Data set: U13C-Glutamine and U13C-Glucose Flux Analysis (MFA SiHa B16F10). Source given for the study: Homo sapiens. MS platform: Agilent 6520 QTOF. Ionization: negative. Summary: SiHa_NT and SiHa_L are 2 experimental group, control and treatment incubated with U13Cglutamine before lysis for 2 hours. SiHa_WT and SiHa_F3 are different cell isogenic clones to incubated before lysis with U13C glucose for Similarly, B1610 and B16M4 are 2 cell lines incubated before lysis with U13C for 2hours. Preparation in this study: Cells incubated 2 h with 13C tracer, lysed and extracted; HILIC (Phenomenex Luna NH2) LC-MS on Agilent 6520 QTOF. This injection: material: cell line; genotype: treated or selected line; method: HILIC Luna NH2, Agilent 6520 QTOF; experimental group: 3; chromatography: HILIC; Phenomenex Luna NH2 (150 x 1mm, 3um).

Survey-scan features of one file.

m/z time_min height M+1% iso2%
214.047 10.26 3.4e4 - -
272.005 10.29 5.1e3 - -
128.035 10.31 4.3e4 8 4
176.044 10.44 8.1e3 - -
232.924 10.61 5.1e3 - -
146.045 10.62 2.8e4 8 11
441.132 10.76 4.9e3 - -
440.944 10.97 5.1e3 - -
135.030 11.06 1.2e4 - -
273.127 11.07 1.3e4 - -
522.943 11.07 4.8e3 - -
422.992 11.19 5.4e3 - -
340.990 11.22 5.7e3 - -
504.995 11.24 6.8e3 - -
271.098 11.26 6.9e3 - -
465.175 11.26 4.8e3 38 17
216.099 11.27 1.4e4 16 -
405.156 11.27 8.3e3 - -
306.026 11.31 5.7e3 - -
142.020 11.32 1.5e4 - -
633.033 11.32 1.1e4 25 9
285.100 11.32 5.8e3 - -
469.028 11.34 3.1e4 - -
738.996 11.34 5.3e3 - -
387.026 11.36 5.9e4 13 4
551.031 11.36 2.0e4 - -
715.032 11.36 5.6e3 - -
59.015 11.37 6.1e4 - -
223.020 11.37 2.9e4 - -
127.001 11.39 6.1e3 - -
362.974 11.39 4.7e3 - -
175.043 11.41 3.6e4 - -
345.015 11.41 2.7e4 - -
574.992 11.41 1.6e4 17 7
207.069 11.41 1.4e4 17 -
532.982 11.41 6.9e3 - -
470.031 11.41 4.8e3 - -
141.017 11.42 3.1e5 - -
193.054 11.42 5.7e3 18 -
614.984 11.42 5.4e3 21 -
